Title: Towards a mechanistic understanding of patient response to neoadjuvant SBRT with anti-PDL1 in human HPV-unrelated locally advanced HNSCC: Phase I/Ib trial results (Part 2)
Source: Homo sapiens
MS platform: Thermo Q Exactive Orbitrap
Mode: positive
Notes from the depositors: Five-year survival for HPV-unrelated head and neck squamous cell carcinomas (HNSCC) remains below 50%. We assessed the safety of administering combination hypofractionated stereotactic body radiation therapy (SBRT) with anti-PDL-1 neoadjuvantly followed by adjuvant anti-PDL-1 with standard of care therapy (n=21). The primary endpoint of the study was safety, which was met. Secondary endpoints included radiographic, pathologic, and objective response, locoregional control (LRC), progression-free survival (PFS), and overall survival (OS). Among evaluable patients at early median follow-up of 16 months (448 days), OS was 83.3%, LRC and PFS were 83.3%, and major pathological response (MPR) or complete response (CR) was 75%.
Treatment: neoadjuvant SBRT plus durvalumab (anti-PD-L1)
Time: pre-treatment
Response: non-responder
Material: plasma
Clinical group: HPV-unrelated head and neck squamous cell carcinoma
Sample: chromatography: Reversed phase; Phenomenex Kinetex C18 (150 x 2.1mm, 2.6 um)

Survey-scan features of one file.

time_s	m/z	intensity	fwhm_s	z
45	633.751	1.1e5	3	-
45	401.994	9.2e4	3	-
45	317.948	8.3e4	3	-
45	426.843	7.0e4	2	-
45	188.058	6.9e4	2	-
45	158.154	5.6e4	4	-
45	118.052	3.6e4	2	-
45	234.059	4.1e5	3	-
45	712.752	3.3e5	6	1
45	377.377	1.7e5	3	-
45	187.050	1.0e5	3	-
45	359.903	7.5e4	4	-
45	403.850	6.9e4	3	-
45	114.073	5.0e4	5	-
45	181.049	4.4e4	4	-
45	759.794	2.9e4	2	-
45	300.201	2.8e4	2	-
45	486.864	5.1e4	2	-
45	85.763	3.2e4	1	-
45	171.006	2.8e4	2	-
45	160.097	2.2e4	2	-
46	171.099	1.4e5	7	-
46	444.852	7.4e4	5	-
46	748.697	6.6e4	6	-
46	148.023	4.4e4	6	-
46	71.049	4.0e4	3	-
46	729.761	3.7e4	3	-
46	669.701	3.7e4	4	-
46	100.039	2.4e4	3	-
46	174.957	1.1e5	7	-
46	111.007	1.1e5	3	-
46	866.738	4.4e4	3	-
46	164.067	4.2e4	4	-
46	119.016	4.1e4	2	-
46	109.521	6.2e4	8	-
46	138.995	3.9e4	5	-
47	99.531	1.6e5	10	-
47	91.504	4.9e4	6	-
47	132.048	4.7e4	14	-
47	214.029	3.0e4	4	-
